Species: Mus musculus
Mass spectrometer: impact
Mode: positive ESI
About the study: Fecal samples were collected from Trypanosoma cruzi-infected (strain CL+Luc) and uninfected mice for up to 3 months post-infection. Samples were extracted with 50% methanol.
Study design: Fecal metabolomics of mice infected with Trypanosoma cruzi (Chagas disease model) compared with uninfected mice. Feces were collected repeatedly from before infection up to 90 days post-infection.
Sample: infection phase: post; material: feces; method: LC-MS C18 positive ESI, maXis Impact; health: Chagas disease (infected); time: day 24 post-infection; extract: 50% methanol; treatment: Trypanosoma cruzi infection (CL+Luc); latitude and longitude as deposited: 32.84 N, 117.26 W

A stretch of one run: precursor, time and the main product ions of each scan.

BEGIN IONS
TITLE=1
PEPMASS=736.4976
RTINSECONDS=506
99.0862 269
103.0419 290
115.0814 365
117.0968 999
131.0759 157
157.1086 315
175.1368 464
186.1296 232
215.1484 215
233.1775 349
313.2050 298
331.2160 193
351.2282 252
371.2461 203
377.2158 183
389.2550 467
405.2238 272
409.2729 454
438.2946 377
438.7920 178
447.2910 167
463.2550 165
467.3123 397
496.3289 267
496.8282 187
505.3398 202
563.3779 349
609.3884 178
END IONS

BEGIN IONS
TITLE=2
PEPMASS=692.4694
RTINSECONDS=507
87.0489 849
99.0847 531
103.0421 466
108.0903 611
115.0791 359
117.0963 999
133.0924 473
137.1108 496
157.1093 523
157.1264 496
175.1367 712
233.1757 536
313.1986 267
375.1993 324
389.2536 555
433.2460 623
447.2938 409
491.2816 319
549.3232 421
563.3810 272
607.3791 339
630.4092 346
631.0836 307
634.7576 543
663.4524 653
663.9521 441
665.4171 276
689.4306 281
END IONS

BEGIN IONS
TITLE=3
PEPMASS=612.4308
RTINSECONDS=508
87.0517 203
97.1082 224
115.0805 199
117.0954 470
149.1377 278
157.1271 210
175.1367 210
177.1169 230
203.1839 339
205.1965 298
211.0504 208
243.2098 212
286.2663 237
313.1992 201
331.2151 314
369.3529 719
370.3566 999
371.3599 518
389.2495 230
447.2977 405
477.2917 212
485.3717 246
505.3460 226
556.6980 230
563.3835 246
609.3371 974
609.4480 278
610.3472 836
END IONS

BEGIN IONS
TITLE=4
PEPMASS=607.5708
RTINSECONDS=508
95.0902 58
109.1055 83
121.1059 66
123.1214 82
135.1214 105
137.1367 58
149.1369 120
151.1523 44
163.1527 92
175.1521 67
177.1679 51
179.1834 81
189.1676 123
191.1835 68
203.1834 110
205.1989 107
215.1828 66
217.1986 91
219.2143 44
229.1987 57
243.2144 99
257.2287 114
259.2454 68
273.2608 46
285.2612 133
369.3544 999
370.3578 305
371.3624 50
END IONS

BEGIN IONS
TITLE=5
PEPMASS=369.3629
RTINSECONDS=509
81.0757 472
93.0734 386
95.0909 789
105.0739 317
107.0905 536
109.1054 807
119.0904 420
121.1062 554
123.1214 552
133.1053 534
135.1213 770
137.1357 266
147.1200 554
149.1368 738
151.1526 276
161.1375 689
163.1533 576
175.1521 686
177.1680 215
189.1682 999
201.1671 664
203.1825 692
215.1847 594
217.2001 278
229.2009 494
243.2136 340
257.2300 373
259.2447 284
END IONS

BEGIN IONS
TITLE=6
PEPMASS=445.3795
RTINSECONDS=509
95.0907 30
109.1063 22
137.1354 32
139.0831 21
149.0987 56
149.1365 27
151.0802 262
152.0799 32
163.1138 72
164.1221 24
165.0954 999
166.0983 70
175.1159 75
177.0956 92
187.1160 24
191.1104 116
201.1295 35
203.1102 67
205.1252 140
206.1271 30
217.1251 24
219.1410 44
231.1418 44
233.1559 26
247.1704 32
275.2018 21
427.3579 29
428.3621 22
END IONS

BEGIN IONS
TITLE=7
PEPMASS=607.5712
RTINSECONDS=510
95.0910 63
109.1062 102
121.1058 77
123.1209 80
135.1206 134
137.1371 70
147.1219 57
149.1367 131
161.1374 66
163.1526 82
175.1512 64
177.1673 67
179.1820 64
189.1672 137
191.1829 61
203.1829 100
205.1995 108
215.1834 82
217.1981 88
229.1985 66
243.2146 111
257.2288 147
259.2442 74
273.2604 52
285.2608 130
287.2767 54
369.3544 999
370.3577 261
END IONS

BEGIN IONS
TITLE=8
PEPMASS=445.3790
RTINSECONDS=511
95.0938 47
97.1071 63
109.1071 110
121.1063 57
149.0997 102
151.0798 193
163.1167 80
165.0954 999
166.1007 97
171.1198 63
177.0945 106
179.0728 50
189.1319 52
191.1093 99
201.1311 70
203.1092 73
205.1265 208
206.1292 74
219.1452 119
231.1439 52
247.1742 65
443.3385 65
END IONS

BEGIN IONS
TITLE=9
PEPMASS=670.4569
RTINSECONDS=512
59.0549 203
87.0497 373
99.0859 354
117.0564 215
117.0963 999
131.0769 220
132.1067 437
133.0920 331
157.1042 399
175.1373 640
186.1286 241
233.1774 227
313.2029 217
389.2173 404
389.2606 264
447.2586 508
447.2961 366
505.3127 333
563.3400 227
610.0766 682
610.4024 581
621.3886 279
641.4380 763
641.9434 508
642.4453 326
650.0902 323
661.4151 205
667.4974 385
END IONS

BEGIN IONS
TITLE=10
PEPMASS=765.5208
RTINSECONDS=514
87.0502 355
99.0851 279
103.0452 227
108.0905 529
115.0807 427
117.0956 899
131.0748 240
133.0907 339
157.1270 999
175.1374 814
177.1176 177
186.1309 182
233.1777 462
291.2216 178
313.1984 167
331.2173 185
389.2511 383
405.2126 248
447.2973 271
463.2504 212
505.3344 231
579.3375 358
637.3717 296
695.4214 173
753.4575 221
754.4568 181
763.5004 239
763.5474 575
END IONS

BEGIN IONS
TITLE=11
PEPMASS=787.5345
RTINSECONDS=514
87.0489 154
99.0850 273
103.0435 165
108.0913 158
115.0794 215
117.0962 999
133.0920 156
137.1121 135
157.1098 330
175.1357 475
186.1304 231
233.1784 442
244.1668 154
255.1630 128
291.2202 184
313.2025 123
371.2396 134
389.2545 284
391.2030 121
404.1603 141
447.2921 214
449.2425 172
505.3362 129
507.2819 127
681.3949 168
682.4111 158
739.4553 135
785.4933 127
END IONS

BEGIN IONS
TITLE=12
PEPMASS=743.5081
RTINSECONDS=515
87.0492 261
99.0860 176
103.0436 287
108.0905 434
115.0788 236
117.0951 999
133.0914 113
137.1107 163
157.1099 234
157.1270 405
166.1321 154
175.1372 685
186.1289 210
215.1489 127
233.1774 470
313.1954 190
389.2489 170
419.2254 164
438.2914 158
447.2960 167
477.2660 124
505.3323 184
535.3119 155
593.3546 159
651.4025 154
683.7867 106
709.4393 233
741.4392 185
END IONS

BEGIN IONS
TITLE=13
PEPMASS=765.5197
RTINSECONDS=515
99.0868 231
103.0430 264
108.0904 542
115.0791 265
117.0951 904
131.0748 179
132.1090 169
133.0901 239
137.1108 200
157.1260 340
175.1368 652
176.1401 217
186.1287 231
233.1787 612
313.2002 254
363.2899 999
364.2961 227
365.3027 172
371.2500 173
389.2534 451
405.2145 219
447.2954 216
505.3344 341
563.3821 179
695.4169 240
753.4618 200
762.4796 173
763.5453 422
END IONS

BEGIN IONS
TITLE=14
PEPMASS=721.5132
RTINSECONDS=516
87.0486 312
99.0855 505
101.1018 120
103.0442 238
108.0909 486
115.0791 500
117.0961 881
133.0898 231
137.1104 301
157.1257 600
166.1321 185
175.1373 999
176.1398 173
215.1516 119
233.1782 340
291.2247 116
367.2720 133
375.2090 123
389.2538 171
447.2961 160
491.2851 154
607.3688 102
664.4439 171
718.1270 142
718.4489 269
718.7941 145
719.4834 218
719.5301 567
END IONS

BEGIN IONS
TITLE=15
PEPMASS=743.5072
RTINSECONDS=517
87.0503 551
99.0845 341
108.0899 916
115.0808 371
117.0951 999
133.0896 320
157.1064 285
157.1273 639
166.1331 360
175.1369 918
177.1172 241
186.1301 364
233.1780 431
313.1972 231
361.1852 241
389.2567 576
419.2325 262
438.7881 271
447.2932 531
477.2685 352
505.3337 273
563.3725 248
593.3585 291
621.4137 329
683.7788 318
709.4323 360
710.4332 233
741.4504 262
END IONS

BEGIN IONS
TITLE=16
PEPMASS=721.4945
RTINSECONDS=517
87.0498 312
99.0850 197
103.0427 160
108.0917 180
115.0801 392
117.0959 999
133.0899 174
137.1115 154
157.1257 331
175.1374 897
186.1282 115
233.1773 245
375.2015 222
389.2505 228
447.2914 169
491.2778 126
505.3325 141
549.3218 200
607.3702 184
665.4030 190
692.4761 250
692.9664 117
718.1189 118
718.2302 136
718.3927 111
718.4530 277
719.4525 161
719.5213 286
END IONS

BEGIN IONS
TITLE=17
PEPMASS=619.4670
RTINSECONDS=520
87.0474 65
99.0881 41
108.0893 55
115.0813 138
117.0949 154
137.1112 41
175.1376 90
255.1551 36
289.9432 65
331.9570 84
333.9532 42
351.9606 61
353.9595 44
389.2514 62
393.9708 152
395.9698 44
413.9739 111
415.9736 128
447.2954 45
455.9874 174
475.9950 118
477.9890 330
495.9959 35
540.0081 999
541.0100 81
558.0194 300
602.0226 35
617.4304 77
END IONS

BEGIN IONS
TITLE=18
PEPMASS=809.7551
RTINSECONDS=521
108.0897 89
115.0764 89
117.0958 223
123.1228 110
135.1188 96
149.1361 103
157.1277 88
175.1385 155
189.1680 168
193.1981 86
203.1849 97
215.1815 93
217.1987 97
233.1796 115
243.2156 214
285.2604 137
369.3537 999
370.3588 337
385.3505 204
387.3664 93
403.3603 746
404.3607 263
563.3817 98
806.1936 195
806.5217 294
806.8539 206
807.5495 99
808.2241 616
END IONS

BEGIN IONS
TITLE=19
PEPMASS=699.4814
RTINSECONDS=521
87.0505 367
99.0859 317
108.0908 235
115.0811 383
117.0608 301
117.0960 999
133.0873 277
157.1268 418
175.1375 653
233.1772 372
331.2093 244
361.2208 389
371.2411 260
389.2188 293
389.2522 460
447.2549 244
447.2980 326
505.3152 246
563.3403 249
621.3873 262
639.4218 253
639.7622 350
644.4332 286
670.4623 497
670.9631 321
697.0793 891
697.4084 946
697.7504 345
END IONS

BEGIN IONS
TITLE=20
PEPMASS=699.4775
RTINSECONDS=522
99.0853 700
115.0805 428
117.0602 339
117.0962 986
133.0924 452
157.1289 352
175.1362 667
177.1153 312
233.1796 441
313.1982 404
331.2146 290
389.2164 504
389.2551 611
447.2582 475
505.3053 459
505.3411 381
535.3508 354
593.3960 306
639.4233 354
639.7561 635
644.0992 361
644.4260 341
651.4379 306
670.4650 783
670.9603 455
697.0822 999
697.4233 986
697.7503 749
END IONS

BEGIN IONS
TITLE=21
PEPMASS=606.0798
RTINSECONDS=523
87.0503 392
89.0635 321
115.0802 383
117.0937 653
133.0916 335
145.0886 270
157.1272 256
175.1369 468
313.2052 261
349.1955 221
367.3284 338
389.2532 650
404.2432 219
447.2895 366
481.2625 261
505.3301 284
520.3300 264
545.3669 417
563.3789 304
603.3097 233
603.4172 372
604.3553 568
604.4033 999
END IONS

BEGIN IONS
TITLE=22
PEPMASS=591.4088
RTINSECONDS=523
87.0489 590
89.0657 584
99.0870 317
101.0675 286
117.0945 733
133.0926 454
157.1256 486
175.1371 603
177.1149 523
213.1256 304
233.1794 298
313.2044 378
343.1691 304
389.2512 821
393.2076 435
437.2444 289
440.2819 317
447.2932 999
495.2806 444
505.3320 708
563.3752 339
588.3762 390
589.0370 324
589.3729 339
589.4105 400
589.6875 730
END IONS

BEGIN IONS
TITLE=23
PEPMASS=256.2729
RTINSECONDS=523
69.0759 293
70.0716 584
81.0754 402
83.0912 513
84.0865 999
95.0912 160
98.1026 198
140.1471 198
238.2556 916
END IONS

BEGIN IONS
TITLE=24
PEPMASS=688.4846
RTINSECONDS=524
87.0502 225
115.0805 243
117.0599 436
117.0945 812
133.0942 245
157.1268 256
175.1019 199
175.1363 342
233.1796 338
313.2018 195
389.2198 294
389.2526 321
447.2598 584
505.3052 401
505.3361 399
563.3392 296
621.3794 285
629.4224 525
629.7560 256
630.0946 289
665.4444 220
669.4376 569
679.4205 300
684.4407 227
684.7766 863
685.1158 999
685.4510 936
685.7872 254
END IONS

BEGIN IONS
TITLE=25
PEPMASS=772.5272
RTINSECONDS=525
81.0367 203
87.0501 543
99.0849 501
103.0432 338
108.0913 476
115.0793 476
117.0964 999
137.1117 393
157.1080 214
157.1267 545
166.1308 182
175.1389 737
186.1267 301
215.1487 210
233.1771 222
291.2220 144
313.1996 198
361.1873 179
389.2501 275
419.2270 180
447.2986 273
477.2796 193
505.3430 169
535.3094 125
593.3520 158
651.3939 223
709.4373 246
767.4783 204
END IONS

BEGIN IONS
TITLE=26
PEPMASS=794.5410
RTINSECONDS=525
87.0502 238
99.0842 209
103.0442 324
108.0907 331
115.0786 420
117.0956 999
133.0906 204
137.1120 291
157.1249 518
175.1360 817
176.1396 219
186.1306 325
215.1502 248
233.1780 603
331.2111 240
389.2523 268
447.2957 370
463.2529 171
505.3360 240
563.3706 224
579.3386 238
621.4166 182
637.3788 295
695.4299 235
753.4538 225
791.5115 278
791.8534 372
792.1808 333
END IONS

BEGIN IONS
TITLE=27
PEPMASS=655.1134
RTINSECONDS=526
87.0498 322
89.0647 587
103.0431 274
117.0962 691
133.0918 310
137.1100 238
157.1249 351
175.1360 786
177.1182 467
371.2456 236
389.2531 449
505.3391 256
512.3190 265
537.3187 254
563.3617 324
595.3951 677
595.7364 623
596.0679 421
596.3970 258
600.0765 322
600.4155 537
637.4019 261
639.3984 281
652.0724 424
652.4113 405
652.7369 419
653.0615 999
653.3979 922
END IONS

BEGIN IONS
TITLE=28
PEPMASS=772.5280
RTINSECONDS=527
87.0493 476
99.0855 505
103.0434 324
108.0912 404
115.0795 460
117.0958 999
133.0914 194
157.1258 431
175.1379 650
186.1289 215
233.1802 394
244.1685 163
361.1900 178
389.2515 322
419.2265 249
447.2949 292
505.3351 263
535.3112 302
563.3796 179
564.3749 167
593.3558 175
651.3907 226
709.4288 237
710.4438 192
743.5112 285
747.4913 227
747.8116 187
767.4857 238
END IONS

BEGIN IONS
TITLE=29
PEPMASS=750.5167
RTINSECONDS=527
87.0495 59
99.0853 82
103.0465 56
108.0910 106
115.0801 70
117.0948 190
137.1114 100
157.1042 68
157.1269 108
159.1436 47
175.1380 121
186.1299 52
215.1488 64
233.1775 118
313.1975 55
389.2534 48
431.2868 49
447.2978 83
563.3784 71
665.4083 77
688.7863 51
721.4971 57
723.4434 57
747.4874 804
747.8207 999
748.1549 666
748.4916 334
748.8279 139
END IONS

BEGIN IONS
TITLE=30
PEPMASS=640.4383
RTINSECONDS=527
87.0489 358
89.0631 305
99.0853 373
108.0875 170
115.0810 294
117.0951 999
133.0889 280
144.0811 180
157.1271 268
175.1373 352
177.1181 178
186.1315 175
393.2150 152
404.2258 152
405.2436 153
419.2675 191
447.2912 144
525.2860 163
542.2563 194
563.3776 197
578.3528 163
581.3896 146
585.3937 155
585.7266 198
637.4016 544
638.3830 378
638.7212 369
END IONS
